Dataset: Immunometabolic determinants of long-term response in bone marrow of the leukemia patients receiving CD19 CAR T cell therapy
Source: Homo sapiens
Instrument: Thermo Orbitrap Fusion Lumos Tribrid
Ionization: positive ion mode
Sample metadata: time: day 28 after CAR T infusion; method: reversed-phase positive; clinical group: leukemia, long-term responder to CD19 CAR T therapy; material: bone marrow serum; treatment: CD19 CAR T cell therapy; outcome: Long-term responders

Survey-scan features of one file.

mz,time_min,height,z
126.0913,8.77,1.3e6,-
397.1831,8.77,1.1e6,-
151.0965,8.77,8.7e5,-
649.2509,8.78,1.8e6,-
239.1827,8.78,1.5e6,-
346.2225,8.78,1.3e6,-
647.9468,8.78,1.1e6,-
500.3434,8.78,1.0e6,-
126.1364,8.78,8.8e5,-
153.0910,8.78,8.1e5,-
603.4190,8.80,1.8e6,2
625.4319,8.80,1.8e6,2
581.4060,8.81,1.9e6,1
559.8943,8.82,9.2e5,2
472.3034,8.84,2.4e6,-
339.2682,8.84,9.4e5,-
506.2413,8.84,9.3e5,-
124.0868,8.84,8.1e5,-
445.1777,8.85,2.7e6,-
559.3927,8.85,1.9e6,-
172.1696,8.85,1.9e6,-
467.1593,8.85,1.5e6,-
480.2129,8.86,1.1e6,-
537.3797,8.86,1.5e6,2
515.3665,8.86,1.4e6,2
282.2792,8.87,3.5e6,-
300.2900,8.87,2.1e6,-
720.5103,8.87,1.1e6,1
493.3535,8.87,1.1e6,2
471.3402,8.88,9.2e5,2
676.4845,8.89,1.8e6,1
632.4582,8.90,2.5e6,1
352.2247,8.90,1.2e6,-
588.4320,8.92,3.5e6,1
149.0233,8.92,2.3e6,-
226.1228,8.92,1.9e6,-
698.4790,8.92,1.4e6,2
177.0547,8.92,1.2e6,-
124.0868,8.92,8.6e5,-
139.9879,8.93,4.4e6,1
544.4057,8.93,4.1e6,1
676.9677,8.93,1.3e6,-
412.3214,8.94,3.4e6,-
472.3034,8.94,1.9e6,-
506.2409,8.94,1.0e6,-
654.4532,8.95,1.6e6,2
632.9417,8.95,1.0e6,-
389.2688,8.95,8.7e5,-
501.3829,8.96,1.2e6,-
597.2707,8.96,9.1e5,-
209.1536,8.97,4.2e6,1
588.9156,8.98,8.8e5,-
500.3795,8.99,4.0e6,-
610.4268,8.99,1.4e6,2
456.3533,9.00,4.0e6,-
588.4128,9.01,1.0e6,-
179.1067,9.01,8.4e5,-
269.1383,9.02,8.8e5,-
508.3582,9.02,8.1e5,2
139.9879,9.03,4.9e6,-
464.3324,9.03,1.4e6,2
566.4006,9.03,1.4e6,2
486.3453,9.03,1.1e6,-
457.3567,9.03,1.1e6,-
544.3868,9.03,9.8e5,2
398.3265,9.04,5.0e6,1
412.3271,9.04,3.2e6,1
463.2328,9.04,3.1e6,1
460.2038,9.04,3.0e6,1
526.2648,9.04,1.6e6,-
237.1852,9.04,1.3e6,-
255.1955,9.04,9.0e5,-
311.1855,9.05,2.8e6,-
358.2776,9.05,1.6e6,-
271.2421,9.05,1.4e6,-
331.0023,9.05,2.0e6,-
420.3064,9.05,1.1e6,2
251.0002,9.05,1.1e6,-
171.1379,9.05,1.0e6,-
749.5133,9.05,9.8e5,2
727.4999,9.06,1.3e6,2
442.3193,9.06,1.2e6,2
112.0179,9.07,3.3e6,-
480.3449,9.07,3.0e6,1
778.5519,9.08,2.7e6,1
172.1696,9.08,2.2e6,-
362.2174,9.08,2.0e6,-
683.4737,9.08,1.5e6,2
822.5782,9.08,1.3e6,-
390.2488,9.08,9.0e5,-
378.2405,9.09,3.0e6,1
705.4868,9.09,1.5e6,2
262.2530,9.09,1.0e6,-
661.4606,9.10,1.2e6,2
139.9879,9.11,5.0e6,-
690.4999,9.11,4.7e6,1
734.5261,9.11,3.6e6,1
639.4476,9.11,1.1e6,1
448.3422,9.13,2.6e6,-
581.4058,9.13,1.3e6,2
548.3714,9.14,2.7e6,-
194.1176,9.15,4.6e6,-
537.8814,9.15,1.2e6,2
559.3923,9.17,1.7e6,2
617.4344,9.17,1.3e6,2
646.4739,9.18,5.6e6,1
537.3796,9.18,2.4e6,1
285.0946,9.18,1.9e6,-
647.4440,9.18,9.1e5,-
493.3536,9.19,3.4e6,2
515.3665,9.19,3.0e6,2
378.2123,9.19,2.9e6,1
595.4218,9.19,1.1e6,2
506.8532,9.19,8.4e5,2
540.3662,9.20,1.3e6,-
603.4183,9.20,1.1e6,-
698.4791,9.20,1.1e6,2
924.6465,9.20,8.5e5,1
471.3403,9.21,3.7e6,2
676.4651,9.21,1.7e6,2
712.4947,9.21,1.3e6,2
573.4086,9.21,1.0e6,-
541.3949,9.21,8.9e5,-
449.3273,9.22,3.6e6,2
654.4532,9.22,1.8e6,2
462.8273,9.22,1.0e6,2
440.8138,9.22,8.8e5,2
112.0179,9.23,4.6e6,-
119.0855,9.23,4.2e6,-
453.1677,9.23,1.9e6,-
281.1383,9.23,1.5e6,-
250.1186,9.24,2.0e6,-
140.9857,9.24,2.0e6,-
135.0804,9.24,1.4e6,-
603.0830,9.24,9.2e5,-
632.4394,9.25,2.4e6,2
836.5941,9.26,3.5e6,1
427.3141,9.26,2.7e6,2
450.3582,9.26,2.6e6,-
588.9157,9.26,2.5e6,-
880.6201,9.26,1.9e6,1
418.8009,9.26,1.2e6,2
519.3507,9.26,1.0e6,-
611.4302,9.26,9.3e5,-
497.3679,9.26,9.0e5,-
610.4268,9.27,2.8e6,2
668.4689,9.28,1.1e6,2
313.2377,9.28,8.8e5,-
588.4133,9.29,4.1e6,1
588.7422,9.29,8.5e5,-
666.4525,9.30,8.8e5,3
651.7809,9.30,8.2e5,3
727.4999,9.31,1.7e6,2
579.9005,9.31,8.7e5,-
749.5113,9.31,8.4e5,2
566.4007,9.32,5.5e6,2
475.3240,9.32,8.7e5,-
453.3423,9.32,8.2e5,-
536.3751,9.33,9.8e5,-
549.3749,9.33,8.4e5,-
140.9857,9.34,2.7e6,-
513.8611,9.34,2.1e6,-
178.2868,9.34,2.1e6,-
557.8875,9.34,1.2e6,-
124.0868,9.34,1.0e6,-
209.1536,9.34,9.2e5,-
1026.7149,9.34,8.9e5,-
705.4864,9.35,2.7e6,2
427.1671,9.35,1.4e6,-
709.4718,9.35,9.5e5,1
683.4740,9.36,3.6e6,1
227.2007,9.36,1.2e6,-
524.8521,9.36,9.7e5,2
546.8654,9.36,8.1e5,-
535.8744,9.37,1.4e6,1
514.3620,9.37,1.0e6,2
982.6880,9.37,1.2e6,-
652.9478,9.37,1.1e6,2
502.8389,9.37,9.5e5,-
687.4891,9.37,9.3e5,-
312.1597,9.37,8.6e5,-
622.7649,9.37,8.6e5,-
675.4594,9.37,8.5e5,-
661.4609,9.38,4.8e6,2
683.9757,9.38,2.8e6,2
491.8482,9.38,2.1e6,2
285.0945,9.38,1.2e6,-
763.5273,9.38,8.3e5,2
939.6651,9.39,1.1e6,-
431.2980,9.39,8.1e5,-
639.4478,9.40,5.8e6,2
469.8348,9.40,2.4e6,-
719.5020,9.40,1.2e6,2
569.0604,9.40,8.2e5,3
778.5340,9.41,1.6e6,-
149.0597,9.41,1.4e6,-
539.7095,9.41,1.3e6,-
337.1048,9.41,1.3e6,-
665.4461,9.41,1.1e6,-
643.4626,9.41,1.1e6,-
